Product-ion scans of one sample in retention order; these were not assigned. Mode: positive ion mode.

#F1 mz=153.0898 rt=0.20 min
faint (0-10%):
93.0351, 94.0542, 95.0508, 109.0665, 109.1030, 124.0887, 126.0442, 126.0805, 135.0819
moderate (10-50%):
82.0540, 83.0619, 84.0697, 111.0458, 111.0799, 125.0616, 153.0904
intense (50-100%):
110.0730

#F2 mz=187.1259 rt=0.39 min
faint (0-10%):
99.0813, 101.9703, 105.0492, 111.0452, 118.0215
moderate (10-50%):
83.0865
intense (50-100%):
88.0229, 187.1288

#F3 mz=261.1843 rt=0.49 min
faint (0-10%):
105.0716, 116.0539, 201.8210, 205.1244
moderate (10-50%):
149.0232
intense (50-100%):
261.1844

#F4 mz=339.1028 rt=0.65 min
moderate (10-50%):
206.0927
intense (50-100%):
261.1307

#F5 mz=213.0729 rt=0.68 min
moderate (10-50%):
79.0556, 85.0662, 97.0651, 113.9637, 124.0774, 149.0596, 151.0394, 155.0720, 168.0676, 169.0857, 195.0660, 195.1245, 196.0637, 196.0996
intense (50-100%):
81.0704, 89.0611, 95.0495, 99.0445, 107.0859, 109.0651, 116.0709, 125.0599, 125.0961, 151.0752, 153.0544, 153.0909, 167.0721, 213.0732

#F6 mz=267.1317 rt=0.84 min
faint (0-10%):
81.0709, 87.0451, 89.0608, 95.0502, 99.0453, 101.0612, 102.0563, 109.0660, 111.0452, 120.0658, 125.0610, 136.0632, 149.0250, 153.0997, 167.0716, 184.0151, 185.0146, 207.1019, 208.0990, 209.0810, 221.0364, 224.1292, 227.0056, 245.0153, 250.1100
moderate (10-50%):
183.0129, 203.0255
intense (50-100%):
267.1317

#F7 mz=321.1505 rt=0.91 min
faint (0-10%):
89.0611, 163.0300, 189.0462, 206.0956, 207.0542, 251.0793, 277.0671, 279.0747, 280.1798, 303.1098, 304.1449
moderate (10-50%):
233.0733, 277.0955, 303.1409
intense (50-100%):
321.1518

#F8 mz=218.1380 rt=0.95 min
faint (0-10%):
90.9492, 100.0772, 112.0763, 125.0599, 137.0964, 167.0700, 185.0835, 200.1281, 203.0256
moderate (10-50%):
83.0497, 87.0445, 139.0515, 143.0703, 147.0651, 154.0862, 158.1197, 165.0914, 171.9817, 172.0969, 175.0075, 183.0676, 200.0919, 201.1121
intense (50-100%):
101.0601, 111.0443, 129.0547, 183.1014, 218.1418

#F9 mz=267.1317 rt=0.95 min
faint (0-10%):
81.0709, 95.0505, 99.0456, 101.0609, 102.0564, 107.0868, 109.0657, 120.0672, 129.0557, 136.0638, 137.0613, 149.0130, 149.0252, 153.0999, 166.0886, 182.0187, 184.0171, 185.0147, 186.0562, 203.0225, 207.0990, 208.1001, 209.0802, 221.0364, 224.1289, 227.0063
moderate (10-50%):
183.0130
intense (50-100%):
267.1320

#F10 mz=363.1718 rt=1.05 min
faint (0-10%):
151.0388
moderate (10-50%):
303.0894, 304.1443
intense (50-100%):
303.1409

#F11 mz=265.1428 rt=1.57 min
moderate (10-50%):
93.0703, 95.0496, 99.0445, 105.0701, 109.0650, 111.0442, 121.0650, 123.0807, 139.0389, 145.1011, 147.0803, 159.0803, 159.1166, 165.0931, 173.0960, 173.1322, 193.0856, 201.1272, 217.1219, 229.1221
intense (50-100%):
119.0857, 135.0804, 161.0959, 175.0753, 175.1114, 187.1116, 203.1066, 247.1331

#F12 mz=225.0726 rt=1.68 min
moderate (10-50%):
95.0859, 97.0651, 111.0807, 121.0648, 123.0443, 125.0612, 125.0962, 133.1013, 147.0823, 151.0393, 165.0908, 167.1089, 180.1042
intense (50-100%):
85.0653, 93.0703, 95.0496, 99.0444, 107.0858, 109.0651, 109.1014, 119.0856, 123.0805, 149.0961, 167.0723, 183.0307, 207.1040, 207.1376, 208.0583

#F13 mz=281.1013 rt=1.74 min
faint (0-10%):
99.0446, 176.0831, 195.1042, 207.1045, 222.0854, 248.0719, 265.1420
moderate (10-50%):
87.0446, 133.0860, 181.0882, 191.0699, 192.0776, 204.0780, 206.0570, 209.0805, 217.0417, 219.0647, 220.0724, 223.0992, 225.1098, 234.0887, 235.0960, 251.0948, 264.0951
intense (50-100%):
81.0341, 89.0602, 221.0806, 263.0911

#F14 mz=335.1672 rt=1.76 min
moderate (10-50%):
304.1444
intense (50-100%):
303.1412, 335.1673

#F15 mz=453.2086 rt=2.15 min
faint (0-10%):
87.0454, 89.0601, 99.0452, 111.0454, 133.0861, 139.0405, 167.0722, 393.2155, 394.2137, 395.2156, 435.2274
intense (50-100%):
453.2097

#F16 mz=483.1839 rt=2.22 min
moderate (10-50%):
89.0610, 102.0928, 138.0648, 184.0757, 303.0912
intense (50-100%):
87.0447, 114.0928, 137.0614, 351.1434

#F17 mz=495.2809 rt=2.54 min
faint (0-10%):
85.0298, 87.0455, 89.0611, 95.0173, 95.0504, 109.0665, 133.0872, 135.0822, 137.0596, 145.0691, 147.0468, 151.0410, 153.0561, 185.0811, 211.0783, 237.0947, 238.0979, 261.1321, 262.1306, 271.1005, 279.1374, 280.1408, 281.1483, 297.1489, 298.1524, 447.3540
moderate (10-50%):
181.0493
intense (50-100%):
495.2783

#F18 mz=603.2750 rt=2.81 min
faint (0-10%):
246.0726, 264.0831
moderate (10-50%):
227.0583, 263.0797, 416.1666
intense (50-100%):
245.0693, 415.1633

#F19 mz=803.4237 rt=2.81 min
faint (0-10%):
107.0503, 181.0518, 745.2939, 746.4219, 747.4349
moderate (10-50%):
745.4174
intense (50-100%):
803.4229

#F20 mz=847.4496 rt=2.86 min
faint (0-10%):
81.0346, 95.0502, 107.0502, 131.0865, 181.0512, 790.4476, 791.4579
moderate (10-50%):
789.4428
intense (50-100%):
847.4485

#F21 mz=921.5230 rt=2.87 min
faint (0-10%):
920.5287
intense (50-100%):
921.5226

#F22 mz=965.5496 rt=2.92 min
intense (50-100%):
965.5488

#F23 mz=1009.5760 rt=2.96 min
intense (50-100%):
1009.5750

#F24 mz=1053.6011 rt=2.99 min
intense (50-100%):
1053.6011

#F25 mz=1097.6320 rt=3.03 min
intense (50-100%):
1097.6278

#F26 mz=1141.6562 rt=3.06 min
intense (50-100%):
1141.6543

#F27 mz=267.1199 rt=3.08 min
moderate (10-50%):
85.0654, 97.0652, 111.0808, 119.0856, 121.0649, 125.0599, 131.0871, 133.1011, 135.0806, 139.0753, 149.0962, 163.1118, 231.1415
intense (50-100%):
81.0704, 93.0703, 95.0496, 95.0859, 99.0444, 107.0859, 109.0650, 121.1014, 123.0805, 145.1011, 191.1067, 209.1172, 245.0508, 249.1114, 249.1525

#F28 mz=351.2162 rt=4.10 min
faint (0-10%):
81.0705, 83.0860, 85.0654, 87.0446, 89.0611, 93.0704, 95.0496, 95.0859, 97.0652, 97.1018, 99.0455, 99.0808, 107.0870, 109.0651, 109.1014, 111.0807, 119.0856, 121.1028, 123.0806, 125.0960, 133.1011, 135.0821, 147.1167, 149.0963, 163.1114, 167.1066, 333.2141
intense (50-100%):
351.2137

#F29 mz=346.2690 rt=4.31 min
faint (0-10%):
113.0599
moderate (10-50%):
147.1042, 240.2319, 243.2410, 346.2735
intense (50-100%):
241.2353, 242.2382

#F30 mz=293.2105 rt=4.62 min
moderate (10-50%):
79.0548, 81.0704, 83.0860, 91.0546, 93.0713, 95.0495, 95.0859, 97.1016, 105.0702, 107.0494, 107.0858, 109.1014, 119.0857, 121.1013, 125.0962, 131.0856, 133.1012, 135.0804, 137.0959, 147.1167, 149.0960, 149.1324, 151.1137, 163.1116, 276.2030, 277.2197
intense (50-100%):
111.0443, 275.2001

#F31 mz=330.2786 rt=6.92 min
faint (0-10%):
91.0556, 119.0868, 149.0596, 240.2691
intense (50-100%):
330.2787

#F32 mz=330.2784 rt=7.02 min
faint (0-10%):
91.0548, 119.0871, 149.0595, 240.2690
intense (50-100%):
330.2787

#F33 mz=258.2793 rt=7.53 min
faint (0-10%):
85.0770, 87.9780, 97.0771, 104.0094, 109.0776, 110.0729, 111.0926, 112.0885, 122.0727, 124.0886, 130.0875, 134.0725, 136.0883, 137.0831, 148.0883, 149.0835, 150.1040, 151.0999, 161.0837, 175.1003, 177.1158, 178.1111, 200.0952, 216.1263, 217.1234, 240.2726, 242.1446
intense (50-100%):
258.2789

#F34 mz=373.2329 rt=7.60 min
faint (0-10%):
284.2713
moderate (10-50%):
283.2670, 328.2303, 373.2367
intense (50-100%):
90.9771, 327.2266

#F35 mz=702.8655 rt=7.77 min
faint (0-10%):
89.0602, 226.9309, 294.9383, 430.9128
moderate (10-50%):
90.9771, 158.9640, 362.9258
intense (50-100%):
226.9514

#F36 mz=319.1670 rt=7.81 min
faint (0-10%):
113.9652, 184.8914, 198.8406, 198.8570, 216.8493, 246.8607, 273.8619, 274.8263, 297.8705
moderate (10-50%):
234.8635, 244.8592, 254.8439, 256.8477, 272.8545
intense (50-100%):
274.8543, 319.1659

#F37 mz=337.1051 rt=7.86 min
faint (0-10%):
118.9439, 136.9541, 148.0890, 164.9478, 200.8848, 214.1199, 228.8787, 232.8740, 246.8879, 248.8889, 290.8456, 292.8459, 296.1198, 297.1584, 308.8540, 314.8222, 314.8602, 326.8221
moderate (10-50%):
213.1168, 272.8664, 274.8689, 290.8819, 292.8803, 308.8127
intense (50-100%):
149.0709, 296.1500, 337.1042

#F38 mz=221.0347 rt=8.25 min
faint (0-10%):
154.0306, 163.0414, 199.0246
moderate (10-50%):
90.9771, 119.0493, 178.1250, 200.0166, 221.0346
intense (50-100%):
198.0184

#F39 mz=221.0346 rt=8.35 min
faint (0-10%):
135.0457, 154.0293, 163.0398, 199.0252
moderate (10-50%):
90.9771, 119.0508, 178.1224, 200.0197, 221.0348
intense (50-100%):
198.0184

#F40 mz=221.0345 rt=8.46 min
faint (0-10%):
135.0458, 154.0305, 163.0397, 221.0365
moderate (10-50%):
90.9781, 119.0494, 178.1226, 200.0164
intense (50-100%):
198.0184

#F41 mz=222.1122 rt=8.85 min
faint (0-10%):
93.0711, 114.9493, 131.9749, 132.9600, 135.0448, 149.0251, 153.9600, 156.0285, 159.9475, 176.9823, 182.9635
moderate (10-50%):
113.9640, 119.0494, 137.9659, 141.9604, 156.9825, 159.9691, 163.0408, 165.0570, 174.9956, 178.1226, 198.0215
intense (50-100%):
155.9745, 177.9561, 200.0164, 200.9720, 222.1158

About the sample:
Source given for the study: environmental samples
Mass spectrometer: Q Exactive
Run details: material: surface swab; setting: roommates apartment; extract: 50% ethanol swab
Data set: MS Human Habitat Group 4
